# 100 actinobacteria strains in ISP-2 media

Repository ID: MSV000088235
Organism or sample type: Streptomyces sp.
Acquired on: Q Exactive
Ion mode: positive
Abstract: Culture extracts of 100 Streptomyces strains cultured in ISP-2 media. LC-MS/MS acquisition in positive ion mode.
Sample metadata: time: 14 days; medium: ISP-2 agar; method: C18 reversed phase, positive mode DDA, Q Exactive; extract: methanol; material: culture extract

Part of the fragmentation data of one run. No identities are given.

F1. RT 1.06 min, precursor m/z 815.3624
mzs: [314.9929,331.1190,439.1886,440.1711,453.2040,457.1983,458.2013,481.2152,499.2244,500.2284,513.2029,517.2341,527.2198,624.2704,629.2971,641.2983,643.2792,654.2467,655.2487,657.2940,658.2991,667.2768,671.2709,685.2883,686.2902,756.3242,787.3663,815.3641]
intensities: [56,66,250,61,56,999,65,59,571,98,146,118,61,65,70,78,202,338,114,482,89,55,58,990,214,249,140,425]

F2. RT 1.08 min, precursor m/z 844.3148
mzs: [284.0696,305.3560,314.1033,327.0504,328.0823,338.0667,342.0609,353.0547,356.0769,368.0788,412.0829,413.0909,430.0931,468.1414,482.1570,486.1517,497.1349,510.1648,511.1732,528.1776,529.1829,672.2308,683.1998,686.2453,687.2477,714.2424,715.2433,844.3134]
intensities: [67,71,293,103,91,89,98,63,174,68,286,206,95,538,78,413,219,63,96,999,117,129,396,236,66,338,120,260]

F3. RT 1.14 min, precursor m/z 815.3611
mzs: [313.1075,331.1186,355.1194,439.1884,440.1708,453.2035,457.1983,458.2009,481.2127,499.2245,500.2272,513.2028,517.2343,641.2975,643.2799,654.2464,655.2488,657.2930,658.2944,667.2773,671.2734,685.2879,686.2907,756.3253,757.3245,784.3199,787.3661,815.3620]
intensities: [78,70,132,331,82,64,999,88,47,529,65,132,124,90,236,313,61,500,63,61,135,910,235,228,85,48,130,489]

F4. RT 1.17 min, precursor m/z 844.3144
mzs: [314.1034,325.0350,328.0829,338.0675,342.0621,356.0780,360.0727,385.0957,412.0822,413.0905,430.0931,443.1241,468.1416,482.1555,486.1522,497.1352,511.1746,528.1776,529.1821,542.1567,672.2309,683.2000,684.2028,686.2471,714.2423,715.2442,813.2734,844.3157]
intensities: [300,80,97,73,90,151,63,85,235,277,161,66,439,64,424,173,140,999,181,111,189,498,110,311,416,84,61,373]

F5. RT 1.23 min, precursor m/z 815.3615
mzs: [313.1092,331.1196,355.1196,439.1878,440.1725,453.2005,457.1984,458.2001,481.2151,499.2238,513.2039,517.2346,519.4749,641.2986,643.2803,644.2822,654.2449,657.2931,658.2958,665.7975,671.2708,685.2302,685.2883,686.2902,756.3230,784.3167,787.3659,815.3609]
intensities: [69,103,132,292,114,85,999,103,62,610,194,170,59,110,222,77,274,611,73,56,138,60,945,169,239,71,161,617]

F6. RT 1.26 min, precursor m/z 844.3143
mzs: [314.1033,327.0513,328.0829,338.0670,342.0620,345.0619,353.0539,356.0777,368.0762,385.0953,412.0822,413.0904,430.0933,468.1414,482.1573,486.1519,497.1354,511.1747,528.1776,529.1816,542.1569,672.2319,683.1998,684.2028,686.2467,714.2417,715.2446,844.3152]
intensities: [235,90,116,112,80,69,69,188,69,94,179,298,150,365,73,406,178,107,999,166,101,158,450,86,255,440,100,357]

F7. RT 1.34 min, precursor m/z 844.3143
mzs: [216.0191,314.1034,327.0508,328.0831,338.0674,342.0616,353.0540,356.0775,385.0956,412.0827,413.0905,430.0934,443.1252,468.1414,486.1521,497.1356,511.1747,528.1776,529.1819,542.1566,655.2043,672.2320,683.1999,684.2028,686.2471,714.2420,715.2452,844.3154]
intensities: [61,247,73,95,78,79,75,185,76,259,296,148,93,383,396,203,134,999,224,99,63,173,486,112,284,444,74,402]

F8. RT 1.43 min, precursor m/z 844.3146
mzs: [247.0616,314.1034,327.0512,328.0832,338.0666,342.0618,353.0538,356.0776,385.0949,412.0824,413.0902,430.0927,443.1254,468.1413,486.1517,497.1356,511.1747,528.1774,529.1815,672.2308,683.1999,684.2021,686.2468,687.2505,714.2415,715.2451,785.2769,844.3153]
intensities: [63,261,67,110,69,59,72,178,80,240,279,172,72,405,409,161,143,999,175,172,529,84,308,57,420,83,58,442]

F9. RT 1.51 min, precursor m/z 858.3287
mzs: [159.1127,325.0349,327.0515,328.1182,356.0778,368.0785,420.7696,427.1070,444.1083,457.1390,468.1421,486.1519,500.1683,511.1507,525.1887,542.1567,542.1931,543.1959,599.2031,641.5878,644.2626,649.9990,672.2298,673.2347,697.2177,700.2620,728.2598,858.3356]
intensities: [72,84,91,107,99,90,67,209,175,165,341,493,113,118,127,124,999,186,72,75,67,70,389,133,434,234,462,438]

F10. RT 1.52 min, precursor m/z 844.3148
mzs: [201.0322,314.1033,325.0357,327.0511,328.0828,342.0623,353.0541,356.0776,368.0770,385.0954,412.0823,413.0901,430.0934,443.1254,468.1413,486.1521,497.1354,511.1745,528.1776,529.1822,542.1564,672.2316,683.1999,684.2023,686.2471,714.2421,715.2438,844.3154]
intensities: [62,197,65,76,127,63,74,186,71,88,216,245,149,74,343,491,154,114,999,185,84,151,447,91,245,421,75,370]

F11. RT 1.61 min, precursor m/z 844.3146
mzs: [201.0320,314.1034,325.0353,327.0511,328.0828,342.0625,353.0542,356.0779,368.0770,385.0954,412.0825,413.0903,430.0929,468.1414,486.1520,497.1355,511.1744,528.1776,529.1815,542.1570,672.2319,683.1998,684.2041,686.2470,714.2418,715.2435,813.2714,844.3156]
intensities: [68,236,80,100,111,70,73,211,87,129,230,314,190,373,548,202,126,999,204,90,156,482,97,299,440,102,72,406]

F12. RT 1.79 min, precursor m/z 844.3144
mzs: [314.1033,325.0358,327.0514,328.0831,338.0664,353.0539,356.0777,368.0771,385.0949,412.0822,413.0900,430.0925,443.1253,468.1413,486.1520,497.1348,511.1744,528.1774,529.1816,542.1561,672.2301,683.1996,684.2014,686.2471,714.2418,715.2457,813.2752,844.3157]
intensities: [252,67,72,98,80,70,216,76,97,223,261,133,70,280,523,163,121,999,185,84,155,487,75,273,474,88,75,419]

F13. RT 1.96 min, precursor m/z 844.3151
mzs: [238.0269,314.1035,327.0505,328.0823,342.0619,353.0544,356.0777,368.0779,385.0952,409.1044,412.0821,413.0904,430.0924,468.1414,486.1515,487.1548,497.1353,511.1740,528.1774,529.1823,672.2327,683.1985,684.1993,686.2474,696.2319,714.2416,715.2437,844.3152]
intensities: [63,185,106,118,58,67,204,66,77,72,182,233,172,275,497,64,185,109,999,163,164,379,103,283,74,401,92,423]

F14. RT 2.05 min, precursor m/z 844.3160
mzs: [292.0384,314.1036,325.0367,327.0519,338.0671,340.0470,342.0617,356.0773,385.0959,412.0814,413.0887,430.0923,468.1413,470.1529,486.1526,497.1357,511.1753,528.1776,529.1818,672.2284,683.1989,686.2477,696.2280,700.2219,714.2430,715.2405,813.2719,844.3160]
intensities: [59,185,62,62,119,56,71,201,133,218,271,160,266,59,472,193,122,999,235,136,469,242,59,79,449,112,65,464]

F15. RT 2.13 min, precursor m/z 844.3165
mzs: [247.0617,314.1029,327.0510,328.0830,356.0780,368.0770,385.0945,412.0828,413.0895,430.0934,443.1263,468.1416,469.1466,486.1517,497.1343,511.1745,528.1773,529.1801,540.1405,542.1558,584.5197,672.2294,683.1989,686.2509,687.2508,714.2416,715.2424,844.3154]
intensities: [79,230,90,100,182,91,137,214,320,149,71,319,79,584,203,92,999,166,72,78,71,148,540,294,78,466,128,412]

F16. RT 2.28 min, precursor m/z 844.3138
mzs: [247.0614,314.1029,327.0504,328.0818,342.0625,353.0530,356.0776,368.0769,377.1454,378.1482,399.1273,412.0826,413.0890,430.0930,468.1413,486.1509,497.1351,510.1705,511.1774,528.1773,529.1802,542.1582,672.2305,683.1979,684.1993,686.2458,714.2390,844.3123]
intensities: [83,241,99,192,81,107,157,87,857,114,160,201,250,156,323,458,162,76,121,999,259,108,139,512,88,258,438,278]

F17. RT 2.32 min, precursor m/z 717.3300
mzs: [148.0603,199.1075,225.1232,227.1025,228.1057,231.0975,249.1080,284.1240,310.1396,328.1502,340.1866,342.1296,360.1402,439.1826,457.1927,458.1961,475.2034,476.2069]
intensities: [112,298,57,999,53,157,516,47,57,456,41,71,83,45,460,58,959,106]

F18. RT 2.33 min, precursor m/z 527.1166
mzs: [243.0876,341.1245,359.1349,377.1455,396.0955,421.0907,439.1013,440.1052,457.1119]
intensities: [85,76,276,46,111,148,999,92,131]

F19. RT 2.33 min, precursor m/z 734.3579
mzs: [199.1076,225.1234,227.1025,231.0975,249.1081,328.1500,457.1928,475.2034,476.2066,490.2133,588.2862]
intensities: [173,42,583,83,300,310,351,999,117,57,49]

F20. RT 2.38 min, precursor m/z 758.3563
mzs: [155.0814,226.1548,254.1497,263.0870,369.1767,498.2199,516.2295,517.2327]
intensities: [230,137,330,80,399,48,999,119]

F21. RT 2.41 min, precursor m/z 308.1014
mzs: [120.0815,148.0756,166.0862,178.0863,194.0811,198.0910,216.1018,217.1054,219.0912,234.1123,244.0967,247.0864,262.1075,263.1110,264.1129,290.1031,308.1026]
intensities: [17,23,16,6,12,12,82,6,7,18,25,58,138,12,15,18,999]

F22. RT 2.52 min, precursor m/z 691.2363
mzs: [137.0457,191.0701,219.0652,261.0757,262.0790,279.0862,280.0895]
intensities: [999,96,154,787,56,619,61]

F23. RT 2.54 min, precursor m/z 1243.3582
mzs: [137.0458,219.0649,261.0756,279.0862,415.1241]
intensities: [999,68,504,933,69]

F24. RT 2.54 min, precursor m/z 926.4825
mzs: [137.0457,173.0922,199.1077,209.0919,227.1025,244.1289,261.0761,279.0861,284.1236,298.1760,312.1553,326.1710,327.1738,397.2444,409.2083,411.2238,425.2396,427.2179,437.2019,455.2142,508.2754,526.2873,554.2819,555.2845,607.3464,637.3198,655.3257,736.3891]
intensities: [185,146,93,86,518,63,78,77,68,106,71,999,63,162,204,85,394,67,131,83,247,180,615,104,125,191,64,120]

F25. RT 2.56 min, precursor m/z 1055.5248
mzs: [187.0713,199.1077,205.0818,227.1025,244.1291,298.1760,302.1345,326.1709,327.1745,328.1865,397.2445,409.2079,411.2236,425.2393,427.2182,431.1772,437.2029,455.2134,508.2763,526.2869,536.2715,554.2820,555.2849,607.3448,637.3192,655.3295,736.3876,855.4088]
intensities: [70,72,240,549,65,119,455,999,66,69,161,197,106,471,59,74,117,96,280,240,65,672,90,159,282,101,162,89]

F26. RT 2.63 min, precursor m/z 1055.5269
mzs: [187.0711,199.1075,205.0818,227.1025,229.1182,244.1290,298.1758,302.1346,312.1550,326.1708,327.1738,397.2446,409.2073,411.2240,425.2393,431.1771,437.2025,455.2136,508.2763,526.2866,536.2707,554.2818,555.2855,607.3450,637.3188,655.3297,736.3876,855.4080]
intensities: [73,73,269,571,68,80,104,481,74,999,66,168,168,129,473,80,119,79,292,296,74,752,88,151,274,106,188,105]

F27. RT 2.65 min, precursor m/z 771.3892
mzs: [101.0709,187.1076,215.1026,228.1342,244.0928,269.1492,314.1710,325.1509,326.1343,330.1282,343.1613,353.1456,397.2087,425.2024,429.1975,440.1776,441.1611,442.2297,458.1879,459.1912,470.2248,511.2491,512.2349,529.2612,539.2462,540.2286,557.2566,558.2603]
intensities: [149,275,323,145,596,54,94,93,68,79,511,50,115,72,151,119,113,95,999,88,78,64,122,230,143,102,574,89]

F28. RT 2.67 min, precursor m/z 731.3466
mzs: [144.0654,162.0760,199.1075,225.1233,227.1025,228.1060,231.0976,245.1130,263.1236,264.1273,284.1241,300.1556,310.1394,328.1501,329.1534,340.1867,356.1453,374.1555,453.1982,471.2084,472.2119,489.2189,490.2224]
intensities: [50,250,318,69,999,62,42,283,939,50,47,47,76,645,54,49,101,82,64,457,70,884,121]

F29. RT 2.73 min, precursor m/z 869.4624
mzs: [116.0704,199.1077,199.1440,201.1232,227.1026,229.1186,244.1287,298.1764,326.1710,327.1744,328.1866,397.2445,409.2081,425.2394,426.2426,427.2185,437.2035,455.2142,508.2760,526.2872,554.2822,555.2870,607.3448,625.3553,637.3186,669.3451,736.3875]
intensities: [75,70,55,44,607,73,42,86,999,80,75,164,170,434,49,51,74,50,261,157,512,73,102,42,114,91,65]

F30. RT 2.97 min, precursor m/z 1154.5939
mzs: [199.1077,205.0819,227.1026,282.1811,298.1758,302.1344,326.1710,328.1872,381.2504,397.2441,409.2077,411.2240,425.2393,437.2023,455.2134,508.2764,510.2930,524.3079,526.2869,554.2820,607.3448,625.3557,653.3502,706.4124,736.3881,754.3936,835.4562,855.4071]
intensities: [90,221,572,172,116,399,999,108,94,179,165,134,672,125,88,527,124,163,225,750,488,152,195,99,484,92,104,125]
